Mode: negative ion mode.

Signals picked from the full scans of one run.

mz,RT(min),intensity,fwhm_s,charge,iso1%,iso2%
164.886,15.30,5.0e1,59,-,-,-
240.857,15.34,5.2e1,10,-,-,-
146.892,15.34,4.1e1,28,-,-,-
160.886,15.36,6.7e1,62,-,-,-
158.886,15.39,4.1e1,24,-,-,-
240.861,15.42,4.6e1,33,-,-,-
161.886,15.46,4.6e1,47,-,-,-
925.192,15.53,4.1e1,14,-,-,-
713.154,15.54,5.4e1,9,-,-,-
158.889,15.68,4.0e1,9,-,-,-
713.157,15.70,6.1e1,47,-,-,-
926.204,15.70,3.6e1,27,-,-,-
485.268,15.75,3.9e1,29,-,-,-
355.145,15.76,6.3e1,6,-,-,-
134.889,15.78,4.4e1,44,-,-,-
117.921,15.83,7.8e1,131,-,-,-
925.202,15.87,4.8e1,13,1,55,-
683.443,15.90,3.9e1,12,-,-,-
714.154,16.00,3.7e1,13,-,-,-
116.921,16.02,3.1e2,154,-,-,-
926.194,16.02,3.8e1,11,-,-,-
134.891,16.09,5.0e1,15,-,-,-
134.888,16.17,4.1e1,31,-,-,-
100.928,16.19,2.6e2,145,-,-,-
925.204,16.19,4.5e1,8,-,-,-
741.405,16.24,3.8e1,8,-,-,-
199.845,16.39,7.9e1,11,-,-,-
293.169,16.39,3.9e1,11,-,-,-
200.850,16.41,1.4e2,80,-,-,-
115.913,16.43,4.4e2,168,-,-,-
201.849,16.43,4.6e1,35,-,-,-
383.691,16.44,4.2e1,32,-,-,-
805.582,16.53,4.2e1,10,-,-,-
113.922,16.58,5.1e1,116,-,-,-
199.842,16.63,6.6e1,22,-,-,-
101.929,16.63,5.8e1,120,-,-,-
916.567,16.77,7.7e1,6,-,-,-
437.324,16.89,8.5e1,6,-,-,-
199.843,16.94,5.3e1,32,-,-,-
806.600,16.95,4.8e1,22,-,-,-
184.858,16.99,3.7e1,22,-,-,-
452.397,17.02,9.3e1,5,-,-,-
293.168,17.04,1.2e2,43,-,-,-
805.595,17.06,9.3e1,31,1,60,-
806.592,17.12,5.8e1,5,-,-,-
451.340,17.18,6.9e1,3,-,-,-
278.975,17.23,4.8e1,59,-,-,-
199.846,17.23,4.4e1,15,-,-,-
182.981,17.28,4.7e1,46,-,-,-
925.195,17.31,6.1e1,78,-,-,-
807.602,17.35,3.8e1,19,-,-,-
807.587,17.36,3.6e1,11,-,-,-
926.199,17.46,4.6e1,15,-,-,-
713.156,17.48,6.3e1,39,-,-,-
182.980,17.48,4.6e1,24,-,-,-
278.980,17.52,4.5e1,19,-,-,-
691.521,17.53,4.1e1,17,-,-,-
759.587,17.55,3.8e1,13,1,70,-
925.200,17.57,6.4e1,20,-,-,-
144.917,17.67,3.7e1,10,-,-,-
520.896,17.69,5.8e1,7,-,-,-
759.595,17.69,4.1e1,19,-,-,-
807.593,17.69,3.8e1,11,-,-,-
485.265,17.69,3.7e1,27,-,-,-
112.980,17.70,2.3e2,78,-,-,-
248.950,17.70,1.3e2,9,-,-,-
316.935,17.70,9.1e1,8,-,-,-
452.908,17.70,6.6e1,7,-,-,-
180.966,17.70,4.7e1,8,-,-,-
588.878,17.70,4.4e1,8,-,-,-
160.904,17.72,8.3e1,5,-,-,-
158.905,17.72,7.8e1,9,-,-,-
805.597,17.75,1.1e2,43,-,-,-
859.514,17.80,7.8e1,6,-,-,-
102.944,17.84,1.3e2,11,-,-,-
307.843,17.84,6.0e1,11,-,-,-
387.776,17.84,4.1e1,7,-,-,-
122.964,17.86,9.0e1,10,-,-,-
567.603,17.92,4.9e1,9,-,-,-
146.892,17.94,6.8e1,21,-,-,-
715.505,17.94,5.1e1,12,-,-,-
750.462,17.94,4.6e1,7,-,-,-
216.821,17.94,4.2e1,18,-,-,-
717.499,17.94,4.1e1,10,-,-,-
433.653,17.97,5.5e1,18,-,-,-
814.391,17.97,4.9e1,7,-,-,-
698.476,17.97,4.5e1,8,-,-,-
553.598,17.97,3.9e1,8,-,-,-
187.883,17.97,3.9e1,13,-,-,-
217.815,17.97,3.9e1,11,-,-,-
657.481,17.97,3.8e1,7,-,-,-
359.701,17.99,7.1e1,15,-,-,-
190.880,17.99,6.3e1,25,-,-,-
551.576,17.99,4.3e1,7,-,-,-
581.548,17.99,4.1e1,14,-,-,-
772.435,17.99,4.0e1,9,-,-,-
476.652,17.99,3.8e1,6,-,-,-
308.773,18.01,1.4e2,21,-,-,-
310.774,18.01,1.1e2,22,-,-,-
450.664,18.01,1.1e2,19,-,-,-
